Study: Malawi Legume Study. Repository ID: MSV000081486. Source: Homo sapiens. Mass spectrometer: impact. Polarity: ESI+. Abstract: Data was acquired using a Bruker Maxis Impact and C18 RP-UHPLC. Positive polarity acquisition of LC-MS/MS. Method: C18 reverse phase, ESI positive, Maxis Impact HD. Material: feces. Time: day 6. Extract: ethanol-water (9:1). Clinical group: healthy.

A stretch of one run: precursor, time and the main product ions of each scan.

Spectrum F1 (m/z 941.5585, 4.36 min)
89.0578 | 3948
133.0861 | 5762
146.0952 | 1414
175.1453 | 1281
177.1119 | 6533
221.1380 | 1787
243.1494 | 2186
257.2309 | 1173
283.2247 | 1013
309.1873 | 1387
357.2775 | 10000
473.2770 | 1360
517.2202 | 1093
529.3018 | 1147
573.8755 | 1440
585.2432 | 1227
793.4327 | 1306
941.5479 | 2213

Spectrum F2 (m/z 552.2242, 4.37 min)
80.0530 | 2622
87.0423 | 2040
89.0581 | 9375
102.0660 | 5229
124.0789 | 5503
133.0847 | 10000
144.0755 | 1145
146.0928 | 3577
155.0964 | 2369
168.1059 | 1271
177.1105 | 6484
199.1245 | 1484
221.1363 | 1759
395.2209 | 989
413.2332 | 2458
511.1984 | 1381
529.2095 | 3401
530.2118 | 1148

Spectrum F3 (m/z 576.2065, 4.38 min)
80.0533 | 3914
87.0418 | 1284
89.0580 | 8779
102.0668 | 4844
124.0798 | 5723
133.0848 | 10000
144.0751 | 1244
146.0916 | 3711
155.0994 | 1689
166.0907 | 1279
168.1052 | 1930
177.1115 | 6333
188.1035 | 1287
190.1196 | 1031
199.1231 | 2067
221.1370 | 3115
232.1292 | 907
243.1488 | 958

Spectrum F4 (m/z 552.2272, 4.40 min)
80.0530 | 970
87.0434 | 1013
89.0586 | 2507
102.0664 | 1251
124.0805 | 2072
133.0851 | 4185
146.0931 | 1009
155.0975 | 1160
168.1050 | 837
177.1102 | 1572
221.1352 | 960
395.2234 | 1649
413.2362 | 2629
431.2361 | 949
493.1883 | 1956
511.1997 | 2064
529.2107 | 10000
530.2162 | 2642

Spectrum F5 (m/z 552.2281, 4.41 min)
89.0583 | 2676
102.0669 | 1038
124.0800 | 1514
133.0850 | 3621
144.0781 | 662
146.0942 | 1023
155.0999 | 778
177.1121 | 1592
395.2228 | 1581
413.2336 | 3013
414.2385 | 800
431.2462 | 1425
493.1937 | 1797
511.2022 | 2377
512.2092 | 729
529.2112 | 10000
530.2136 | 2266
531.2139 | 1049

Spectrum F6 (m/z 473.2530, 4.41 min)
87.0425 | 359
124.0807 | 455
133.0991 | 279
135.1128 | 308
145.0997 | 316
161.1321 | 580
175.1450 | 293
177.1249 | 293
201.1628 | 286
243.2071 | 330
247.1705 | 448
270.9685 | 301
289.2054 | 381
357.2221 | 440
357.2769 | 10000
358.2812 | 3662
375.2892 | 1511
425.2495 | 301

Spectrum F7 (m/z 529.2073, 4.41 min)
80.0533 | 6865
89.0587 | 10000
102.0673 | 3308
124.0808 | 3042
131.0691 | 912
133.0850 | 9639
135.0069 | 1008
155.0950 | 1749
168.1057 | 1426
177.1095 | 3269
199.1260 | 2908
208.1195 | 912
210.1141 | 2129
221.1397 | 1920
225.2334 | 912
263.1480 | 1388
357.2778 | 1464
529.2095 | 1293

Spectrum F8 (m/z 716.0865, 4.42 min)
87.0423 | 2471
89.0584 | 6655
102.0677 | 2947
117.0899 | 1853
124.0797 | 3450
133.0850 | 10000
144.0761 | 2458
146.0941 | 1930
164.1060 | 1146
166.0909 | 3025
168.1047 | 1519
177.1088 | 2612
190.1180 | 1326
199.1262 | 1788
221.1360 | 2974
232.1270 | 1583
243.1510 | 1377
265.1714 | 2111

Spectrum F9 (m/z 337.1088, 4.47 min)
107.0856 | 696
162.1115 | 836
165.0190 | 668
187.0124 | 641
198.1139 | 641
203.0199 | 1031
203.0432 | 864
213.0975 | 919
233.1337 | 1337
266.9412 | 724
281.0761 | 807
285.1445 | 696
297.1534 | 2479
302.1001 | 1170
315.9085 | 724
319.6661 | 696
331.2235 | 668
337.1041 | 10000

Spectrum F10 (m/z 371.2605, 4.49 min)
173.1354 | 974
191.1137 | 1053
225.1604 | 1105
229.9213 | 1448
245.1538 | 1027
247.9246 | 1237
259.1675 | 1184
265.1936 | 974
328.0021 | 947
335.2399 | 1184
339.0041 | 1448
351.9629 | 974
353.2441 | 1210
355.2593 | 1500
360.0150 | 1263
369.1961 | 1632
369.3554 | 1263
371.2552 | 10000

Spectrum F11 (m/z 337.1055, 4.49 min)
97.1049 | 627
141.0551 | 649
141.0696 | 690
195.1405 | 586
248.2152 | 711
276.1326 | 670
277.0309 | 649
282.0582 | 627
296.1579 | 732
297.1522 | 1025
306.1574 | 627
306.6810 | 586
312.1088 | 627
313.2080 | 649
323.0953 | 690
329.1728 | 649
335.2209 | 627
337.1071 | 10000

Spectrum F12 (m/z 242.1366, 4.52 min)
82.0755 | 826
129.0605 | 885
129.8703 | 1003
143.0827 | 974
164.2143 | 1091
170.0797 | 1445
183.0862 | 1918
184.0960 | 1268
190.0990 | 826
198.0933 | 1091
206.1153 | 885
215.1161 | 1062
224.1248 | 10000
224.2843 | 944
227.0573 | 885
229.0231 | 1327
233.1324 | 9648
242.1349 | 6226
